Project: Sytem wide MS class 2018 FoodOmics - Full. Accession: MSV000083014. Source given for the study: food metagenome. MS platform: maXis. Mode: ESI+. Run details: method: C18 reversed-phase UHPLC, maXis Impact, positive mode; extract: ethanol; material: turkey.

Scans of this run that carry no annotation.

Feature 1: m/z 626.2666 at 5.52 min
```
624.036: 252
623.034: 999
622.037: 49
541.011: 102
478.994: 46
370.125: 133
352.116: 44
136.077: 37
129.104: 91
86.098: 42
```

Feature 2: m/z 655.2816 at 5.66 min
```
655.281: 999
629.366: 14
596.266: 16
279.094: 10
260.144: 9
136.076: 30
129.103: 48
120.084: 30
104.053: 10
```

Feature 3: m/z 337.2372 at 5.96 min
```
319.075: 77
318.079: 238
317.076: 999
284.097: 53
241.025: 21
240.031: 103
239.028: 467
172.021: 66
91.054: 55
```

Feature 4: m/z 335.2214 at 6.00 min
```
335.221: 341
319.068: 66
318.081: 128
317.075: 999
240.032: 50
239.028: 504
172.022: 59
126.022: 57
120.083: 84
```

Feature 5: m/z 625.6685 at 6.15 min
```
624.037: 178
623.034: 941
622.031: 999
558.018: 78
541.011: 107
540.008: 150
477.991: 83
475.995: 58
455.988: 53
393.974: 62
```

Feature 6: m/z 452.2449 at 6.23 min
```
452.243: 999
404.193: 49
377.193: 145
376.197: 633
362.143: 120
309.244: 53
281.270: 135
280.266: 601
238.150: 61
237.148: 158
```

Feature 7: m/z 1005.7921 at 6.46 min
```
1005.794: 143
545.261: 108
372.151: 138
356.170: 102
345.144: 122
302.170: 170
216.098: 115
201.125: 519
173.129: 999
129.101: 184
```

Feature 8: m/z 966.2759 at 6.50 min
```
966.277: 103
545.264: 106
473.195: 115
345.146: 125
302.168: 219
258.108: 105
202.129: 113
201.124: 518
173.129: 999
129.102: 188
```

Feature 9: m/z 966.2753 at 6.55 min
```
966.281: 239
545.256: 133
473.202: 166
345.142: 167
302.175: 173
216.098: 247
201.124: 474
174.131: 149
173.129: 999
86.097: 219
```

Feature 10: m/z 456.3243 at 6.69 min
```
456.326: 999
413.341: 80
412.337: 249
197.059: 93
170.094: 216
153.067: 248
142.119: 83
126.104: 225
126.022: 81
109.076: 301
```

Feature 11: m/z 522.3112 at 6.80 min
```
520.340: 207
328.239: 46
327.235: 145
279.232: 58
217.058: 44
185.079: 61
184.074: 999
124.999: 79
104.107: 181
86.096: 31
```

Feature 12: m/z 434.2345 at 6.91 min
```
432.321: 27
432.217: 999
148.004: 52
```

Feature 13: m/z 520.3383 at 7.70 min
```
518.369: 99
517.370: 220
488.309: 180
446.274: 84
445.270: 400
238.046: 260
195.003: 999
184.073: 110
176.992: 157
145.998: 41
```

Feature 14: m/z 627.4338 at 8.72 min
```
627.435: 39
625.047: 38
624.035: 236
351.223: 39
326.215: 278
325.211: 999
```

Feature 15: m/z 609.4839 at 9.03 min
```
467.466: 127
466.464: 267
328.230: 171
327.229: 999
325.219: 31
```

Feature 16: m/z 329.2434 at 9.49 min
```
329.241: 262
327.346: 999
326.341: 313
258.268: 49
257.268: 326
256.263: 301
124.089: 29
```

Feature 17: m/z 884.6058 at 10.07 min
```
884.607: 999
```

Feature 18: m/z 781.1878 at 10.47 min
```
781.188: 999
372.102: 18
361.026: 28
359.029: 26
357.062: 43
356.069: 27
355.070: 24
299.063: 28
225.046: 27
200.952: 27
```

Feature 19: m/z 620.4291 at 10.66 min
```
620.429: 999
558.021: 145
540.007: 560
477.988: 176
475.994: 119
455.989: 76
393.974: 81
351.960: 49
331.959: 90
216.924: 56
```

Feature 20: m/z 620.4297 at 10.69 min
```
620.429: 999
558.015: 142
541.008: 54
540.006: 334
477.988: 120
475.996: 104
455.984: 47
415.971: 51
413.976: 58
393.968: 56
```

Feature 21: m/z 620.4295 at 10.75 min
```
620.430: 999
558.014: 74
541.006: 26
540.008: 181
477.990: 67
475.997: 69
455.991: 49
415.969: 21
413.974: 37
393.974: 37
```

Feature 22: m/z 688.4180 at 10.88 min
```
622.431: 109
622.392: 37
621.436: 372
620.432: 999
559.432: 49
547.473: 140
317.878: 44
295.894: 37
216.921: 71
158.963: 64
```

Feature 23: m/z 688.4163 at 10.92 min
```
622.432: 125
621.435: 506
620.430: 999
560.435: 59
559.435: 99
548.474: 67
547.471: 122
226.953: 148
218.923: 42
216.926: 76
```

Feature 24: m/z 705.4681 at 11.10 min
```
639.486: 146
638.486: 450
637.482: 999
226.950: 41
200.953: 25
90.976: 33
```

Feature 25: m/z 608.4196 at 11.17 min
```
608.422: 999
370.232: 156
200.952: 74
```

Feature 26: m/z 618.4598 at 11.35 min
```
615.580: 86
561.504: 431
560.504: 999
558.018: 51
540.007: 187
477.993: 96
476.003: 73
455.989: 73
415.974: 69
393.976: 55
```

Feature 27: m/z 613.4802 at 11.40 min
```
613.481: 999
612.401: 46
```

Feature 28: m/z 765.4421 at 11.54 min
```
641.505: 107
640.499: 389
639.498: 999
```

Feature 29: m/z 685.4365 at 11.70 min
```
685.437: 999
```

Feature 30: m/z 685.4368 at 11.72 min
```
685.437: 999
```
